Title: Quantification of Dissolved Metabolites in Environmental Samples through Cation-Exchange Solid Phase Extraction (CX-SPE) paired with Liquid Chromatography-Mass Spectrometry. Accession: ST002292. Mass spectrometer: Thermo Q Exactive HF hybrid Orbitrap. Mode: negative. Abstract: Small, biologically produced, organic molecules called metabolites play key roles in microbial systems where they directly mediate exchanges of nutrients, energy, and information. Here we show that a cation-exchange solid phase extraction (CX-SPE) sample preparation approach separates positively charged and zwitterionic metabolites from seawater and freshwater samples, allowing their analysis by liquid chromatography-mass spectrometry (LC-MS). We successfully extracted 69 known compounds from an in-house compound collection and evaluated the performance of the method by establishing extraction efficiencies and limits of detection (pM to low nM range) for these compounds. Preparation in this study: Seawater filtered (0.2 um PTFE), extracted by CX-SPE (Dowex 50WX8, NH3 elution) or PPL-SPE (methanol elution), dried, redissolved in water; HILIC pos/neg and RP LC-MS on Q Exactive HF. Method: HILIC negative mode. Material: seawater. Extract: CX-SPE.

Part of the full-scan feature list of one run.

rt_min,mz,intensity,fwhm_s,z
0.05,141.001,3.8e6,4,1
0.07,212.075,1.7e8,15,1
0.07,210.059,2.8e7,4,1
0.07,226.054,3.5e6,5,1
0.07,182.028,2.7e6,4,1
0.07,184.007,2.0e6,5,1
0.07,228.070,9.7e5,5,1
0.07,208.044,4.6e5,5,-
0.13,61.987,1.1e7,5,-
0.13,85.998,9.0e6,3,-
0.13,96.959,2.1e6,9,-
0.13,66.009,9.7e5,4,-
0.13,99.925,8.7e5,5,-
0.15,116.928,2.7e7,5,-
0.15,80.964,1.9e6,14,-
0.15,136.891,1.7e6,6,-
0.15,75.008,8.4e5,144,-
0.15,88.003,3.7e5,9,-
0.20,156.012,7.9e6,229,1
0.25,91.029,1.4e6,22,1
0.25,132.056,1.1e6,6,1
0.25,145.051,7.9e5,6,-
0.25,133.051,5.6e5,6,-
0.25,131.035,5.4e5,6,-
0.25,130.040,5.1e5,17,1
0.25,118.040,5.0e5,12,-
0.25,147.067,4.4e5,6,1
0.25,134.035,4.3e5,30,-
0.25,159.067,3.9e5,6,-
0.31,86.024,4.3e5,13,-
0.34,82.040,1.3e6,11,-
0.34,123.055,4.2e5,53,1
0.34,122.035,3.7e5,6,-
0.39,65.013,1.5e6,8,-
0.39,66.009,4.2e5,8,-
0.56,61.987,2.2e6,56,-
0.69,110.035,3.9e5,8,-
0.72,139.006,4.1e5,113,-
0.96,86.024,4.3e5,83,-
1.19,96.976,4.2e5,13,-
1.29,109.040,1.4e6,33,1
1.29,65.013,1.2e6,5,-
1.29,92.024,7.3e5,6,-
1.29,121.051,6.0e5,13,-
1.29,163.062,4.7e5,9,-
1.35,91.029,1.3e6,5,-
1.35,265.148,3.8e5,8,1
1.36,133.051,5.1e5,9,-
1.36,279.128,4.6e5,8,1
1.39,239.068,2.7e6,8,1
1.39,238.072,1.5e6,7,1
1.39,252.088,4.3e5,8,1
1.41,222.077,7.3e5,7,1
1.44,224.056,4.9e5,7,1
1.46,210.041,9.4e5,7,1
1.46,199.170,4.1e5,140,-
1.46,326.086,3.7e5,10,1
1.47,272.060,5.5e5,7,1
1.49,211.036,4.8e5,8,-
1.49,278.119,4.3e5,7,1
1.49,255.103,4.3e5,6,1
1.50,237.129,3.7e5,8,-
1.52,171.139,2.1e6,8,1
1.54,253.087,2.2e6,7,1
1.54,210.023,1.0e6,6,-
1.54,308.082,5.0e5,9,-
1.54,61.001,4.2e5,7,-
1.55,157.123,8.5e6,7,1
1.55,211.000,1.3e6,8,-
1.55,258.044,9.9e5,12,-
1.57,298.055,4.2e6,7,1
1.58,61.996,6.0e5,11,-
1.58,194.046,4.1e5,7,-
1.60,61.987,2.8e6,16,-
1.60,194.082,2.1e6,8,1
1.60,182.009,1.7e6,7,-
1.60,202.108,7.6e5,5,-
1.60,105.959,5.4e5,8,-
1.60,114.935,5.0e5,100,-
1.61,212.075,3.9e8,10,1
1.61,227.038,2.3e7,5,1
1.61,129.989,5.6e6,8,1
1.61,272.024,4.0e6,6,1
1.61,141.000,8.5e5,11,-
1.61,165.055,7.1e5,6,-
1.61,177.092,6.2e5,7,-
1.61,242.013,6.0e5,5,-
1.61,287.039,4.0e5,8,-
1.63,143.107,8.9e6,6,1
1.63,61.001,7.4e5,20,-
1.63,136.051,4.6e5,11,-
1.63,377.143,4.2e5,111,-
1.64,107.035,2.2e6,6,1
1.64,83.024,1.9e6,18,-
1.64,65.013,1.6e6,6,-
1.64,145.051,8.5e5,6,-
1.64,92.024,8.0e5,10,-
1.64,131.035,7.1e5,6,-
1.64,105.045,6.7e5,16,-
1.64,130.040,6.4e5,11,-
1.64,68.013,5.9e5,8,-
1.64,82.029,5.7e5,6,-
1.64,66.009,5.6e5,6,-
1.64,118.040,5.2e5,10,-
1.64,210.060,5.2e5,6,-
1.64,90.009,4.4e5,4,-
1.64,122.035,4.1e5,10,-
1.64,65.997,4.0e5,4,-
1.64,186.078,3.9e5,4,-
1.64,123.055,3.9e5,38,-
1.64,224.002,3.8e5,7,-
1.64,124.051,3.7e5,33,-
1.66,225.023,5.0e6,6,1
1.66,227.002,5.4e5,6,-
1.66,243.993,4.4e5,9,-
1.66,314.068,4.0e5,8,-
1.66,121.029,3.9e5,14,-
1.66,196.025,3.9e5,10,-
1.66,198.059,3.7e5,8,-
1.68,210.041,3.9e6,6,1
1.68,230.013,3.8e6,6,1
1.68,213.023,3.8e6,7,1
1.68,183.004,4.5e5,7,-
1.69,226.010,7.3e5,8,-
1.69,171.102,6.6e5,22,-
1.69,165.040,6.6e5,7,-
1.69,133.051,4.9e5,7,-
1.69,179.034,4.8e5,7,-
1.71,244.029,5.8e6,7,1
1.72,61.987,2.5e6,23,-
1.72,184.000,5.9e5,6,-
1.74,241.018,1.6e6,8,1
1.74,207.081,8.1e5,6,1
1.74,120.056,7.6e5,23,-
1.74,148.051,4.8e5,21,-
1.75,231.992,4.1e5,6,-
1.77,129.091,3.9e6,6,1
1.77,215.002,2.5e6,6,1
1.77,165.019,6.2e5,6,-
1.77,180.046,5.1e5,8,2
1.79,112.998,6.3e5,9,-
1.80,109.999,5.3e6,6,1
1.80,201.981,9.5e5,6,-
1.82,173.118,1.3e6,6,1
1.82,145.086,4.9e5,5,-
1.82,212.982,3.9e5,13,-
1.82,114.935,3.6e5,5,-
1.83,181.991,3.9e7,6,1
1.83,106.040,1.1e7,7,1
1.83,91.029,1.2e6,31,-
1.83,82.040,9.7e5,7,-
1.83,118.029,5.4e5,6,-
1.83,136.051,4.0e5,7,-
1.83,110.035,3.8e5,6,-
1.85,196.061,6.3e5,7,1
1.88,149.060,1.1e6,6,1
1.88,152.035,3.8e5,8,-
1.89,132.988,2.7e6,9,-
1.89,227.002,3.8e5,10,-
1.91,197.986,1.4e6,6,-
1.91,112.985,3.9e5,6,-
1.94,230.013,2.8e7,6,1
1.94,166.014,1.2e6,7,-
1.94,243.034,1.2e6,6,1
1.94,184.991,1.0e6,6,-
1.94,183.012,7.7e5,6,-
1.94,200.986,4.1e5,6,-
1.96,114.935,4.1e5,9,-
1.99,106.040,1.5e7,13,-
1.99,165.055,4.2e6,6,-
1.99,107.035,2.0e6,14,-
1.99,132.056,1.4e6,14,-
1.99,131.035,6.8e5,13,-
1.99,105.045,6.6e5,15,-
1.99,133.051,4.7e5,6,-
1.99,90.009,3.9e5,6,-
2.00,115.075,1.5e7,6,1
2.00,229.018,2.0e6,15,-
2.00,79.956,1.0e6,4,-
2.00,199.736,5.1e5,5,-
2.00,198.281,4.9e5,5,-
2.00,149.076,4.3e5,6,-
2.00,306.087,4.0e5,6,-
2.00,183.102,3.7e5,7,-
2.02,199.007,6.5e8,6,1
2.02,135.044,2.7e6,6,1
2.02,137.024,2.1e6,5,-
2.02,399.022,1.8e6,5,1
2.02,155.988,1.7e6,6,-
2.02,210.949,1.4e6,9,-
2.02,93.033,1.3e6,6,-
2.02,457.075,9.9e5,6,1
2.02,410.095,8.9e5,6,1
2.02,220.989,8.0e5,7,-
2.02,61.001,7.6e5,3,-
2.02,421.005,5.4e5,6,-
2.03,61.995,7.5e6,57,-
2.03,136.051,4.9e5,9,-
2.03,150.067,4.0e5,13,-
2.03,227.201,3.9e5,12,-
2.03,224.002,3.8e5,5,-
2.03,186.078,3.7e5,8,-
2.05,215.002,2.1e6,6,-
2.05,159.102,1.6e6,6,1
2.05,145.051,8.1e5,13,-
2.05,130.040,6.7e5,8,-
2.05,107.043,5.9e5,14,-
2.05,118.040,4.6e5,14,-
2.05,168.030,3.7e5,7,-
2.06,138.019,1.9e7,6,1
2.06,108.021,4.1e5,5,-
2.08,182.012,6.6e6,6,1
2.08,215.997,6.1e5,6,-
2.10,239.002,8.1e5,6,-
2.13,163.039,6.6e5,5,-
2.13,172.048,5.6e5,11,-
2.14,184.991,7.5e7,7,1
2.14,196.007,8.1e5,5,-
2.14,157.086,5.2e5,11,-
2.14,185.990,4.0e5,7,-
2.16,173.118,4.1e5,8,-
2.18,213.023,5.8e5,6,-
2.18,173.082,4.1e5,7,-
2.19,167.997,2.5e6,6,1
2.19,120.056,7.8e5,5,-
2.19,147.067,3.7e5,6,-
2.21,121.029,2.2e6,10,1
2.21,121.051,5.4e5,6,-
2.21,159.045,4.8e5,6,-
2.21,136.051,4.1e5,5,-
2.21,221.045,4.0e5,5,-
2.22,91.021,1.3e6,5,-
2.22,65.013,1.1e6,6,-
2.22,92.024,8.5e5,6,-
2.22,149.024,3.6e5,6,1
2.24,153.981,8.8e6,10,1
2.24,243.034,2.4e6,5,1
2.24,137.076,1.3e6,5,-
2.24,167.087,7.9e5,4,-
2.24,106.980,7.8e5,10,-
2.24,136.070,5.7e5,5,-
2.24,171.066,4.7e5,22,-
2.24,237.125,4.6e5,51,1
2.25,145.086,2.5e6,4,-
2.25,101.060,1.8e6,4,-
2.25,159.102,1.3e6,4,1
2.25,256.029,9.1e5,6,1
2.25,143.071,7.2e5,5,-
2.25,79.956,4.6e5,17,-
2.25,157.050,3.9e5,9,-
2.25,164.071,3.8e5,5,-
2.25,150.055,3.7e5,4,-
2.27,168.030,1.3e6,12,1
2.27,129.055,4.7e5,5,-
2.27,121.075,4.5e5,5,-
2.29,117.055,6.3e5,6,-
2.29,87.044,3.8e5,161,-
2.30,169.098,4.6e5,38,-
2.30,186.113,3.8e5,6,-
2.34,61.987,2.0e6,28,-
2.37,206.047,5.8e5,179,-
2.41,238.072,3.7e5,9,1
2.51,167.997,3.6e6,22,1
2.51,96.976,5.0e5,69,-
2.57,95.979,8.3e5,150,-
2.62,61.987,1.9e6,28,-
2.63,172.957,5.4e5,30,-
2.66,107.036,4.9e5,5,-
2.68,131.070,6.7e5,21,-
2.74,96.976,5.8e5,15,-
2.80,95.979,9.5e5,18,-
2.83,76.969,2.4e6,143,-
2.83,538.019,8.8e5,13,-
2.83,61.000,6.8e5,10,-
2.88,256.237,4.6e5,302,-
2.89,338.993,1.2e6,15,-
2.89,140.395,6.3e5,7,-
2.89,61.996,6.2e5,28,-
2.89,139.537,6.2e5,6,-
2.91,139.965,6.4e8,9,1
2.91,79.956,1.8e7,9,-
2.91,121.954,1.1e7,9,1
2.91,95.951,9.8e6,9,-
2.91,62.996,5.7e6,310,1
2.91,140.964,4.4e6,9,-
2.91,280.940,2.7e6,9,-
2.91,114.935,2.2e6,11,-
2.91,81.952,1.4e6,9,-
2.91,96.959,9.9e5,11,-
2.91,116.933,9.7e5,12,-
2.91,337.907,7.3e5,10,-
2.91,169.834,7.2e5,8,-
2.91,122.962,6.8e5,9,-
2.91,167.836,6.6e5,6,-
2.91,205.160,5.4e5,333,-
2.91,171.831,4.8e5,7,-
2.92,93.972,1.1e7,9,-
2.92,140.962,1.6e6,9,-
2.92,283.265,1.5e6,205,-
2.92,325.997,7.1e5,9,-
2.92,354.029,4.7e5,9,-
2.92,143.965,3.7e5,10,-
2.96,153.981,5.2e6,41,1
2.96,80.964,1.6e6,57,-
2.96,201.023,6.1e5,17,-
2.96,104.993,4.7e5,7,-
3.00,65.013,1.4e6,11,-
3.00,61.001,6.7e5,34,-
3.00,302.922,4.5e5,17,-
3.05,91.029,1.4e6,9,-
3.05,82.040,1.1e6,9,-
3.05,92.024,9.6e5,9,-
3.05,145.051,7.7e5,9,-
3.05,81.045,5.9e5,23,-
3.05,131.035,5.8e5,8,-
3.05,133.051,5.7e5,9,-
3.05,136.051,5.4e5,9,-
3.05,82.029,3.9e5,11,-
3.05,124.051,3.7e5,23,-
3.07,68.013,4.8e5,10,-
3.07,121.971,4.1e5,4,-
3.12,119.975,1.0e7,8,1
3.15,129.060,7.7e6,14,1
3.15,88.003,4.7e5,11,-
3.15,159.004,4.4e5,8,-
3.19,106.040,1.2e7,7,1
3.19,107.035,1.8e6,7,-
3.19,132.056,1.2e6,7,1
3.19,120.056,7.9e5,7,1
3.19,145.051,7.1e5,7,1
3.19,130.040,6.7e5,7,-
3.19,105.045,6.3e5,7,-
3.19,131.035,5.3e5,7,-
3.19,133.051,5.2e5,7,-
3.19,118.040,4.7e5,7,-
3.19,163.062,4.4e5,7,1
3.19,157.051,4.3e5,7,-
3.19,148.051,4.2e5,7,-
3.19,147.067,3.9e5,7,-
3.19,123.055,3.9e5,8,-
3.19,90.009,3.7e5,9,-
3.19,159.067,3.7e5,8,-
3.21,109.040,1.4e6,7,-
3.23,128.009,6.0e5,9,-
3.24,150.067,3.7e5,7,-
3.26,121.051,6.7e5,8,-
3.31,114.935,6.5e5,22,-
3.34,229.037,3.7e5,21,-
3.39,228.034,3.9e6,22,-
3.46,200.002,3.3e6,15,1
3.46,120.056,7.3e5,12,-
3.48,136.991,6.5e6,13,1
3.48,185.082,1.1e6,17,1
3.50,109.040,1.6e6,11,1
3.50,91.029,1.4e6,11,1
3.50,65.013,1.4e6,4,-
3.50,136.051,5.3e5,11,-
3.50,110.035,4.2e5,7,-
3.50,186.078,3.7e5,11,-
3.50,124.051,3.7e5,11,-
3.51,183.992,4.2e5,12,-
3.54,79.956,4.7e5,28,-
3.62,114.935,5.1e5,18,-
3.65,169.069,3.7e5,18,-
3.67,242.013,7.0e5,14,1
3.71,61.987,2.1e6,47,-
3.73,173.986,1.9e6,5,1
3.74,225.982,1.0e6,6,1
3.76,201.022,9.4e5,7,1
3.78,227.997,1.7e7,6,1
3.78,91.029,1.1e6,6,-
3.78,155.988,3.9e5,6,-
3.82,169.976,1.1e7,11,1
3.87,110.975,4.8e5,10,-
3.99,114.935,5.2e5,8,-
4.06,83.024,2.3e6,10,-
4.06,109.040,1.7e6,9,-
4.06,82.040,1.3e6,8,-
4.06,92.024,9.3e5,8,-
4.06,107.043,7.5e5,8,-
4.06,68.013,5.1e5,8,-
4.06,82.029,5.0e5,11,-
4.06,114.935,4.9e5,7,-
4.06,150.067,4.2e5,9,1
4.06,111.055,3.9e5,7,-
4.06,66.009,3.8e5,8,-
4.09,115.026,4.1e6,15,1
4.09,114.019,2.3e6,14,-
4.10,106.040,1.2e7,8,-
4.10,107.035,1.8e6,9,-
4.10,132.056,1.1e6,9,-
4.10,145.051,8.2e5,8,-
4.10,105.045,6.4e5,8,-
4.10,130.040,6.0e5,9,-
4.10,133.051,6.0e5,9,-
4.10,121.051,5.9e5,13,-
4.10,131.035,5.0e5,9,-
4.10,163.062,4.9e5,8,-
4.10,148.051,4.7e5,8,-
4.10,118.040,4.2e5,13,-
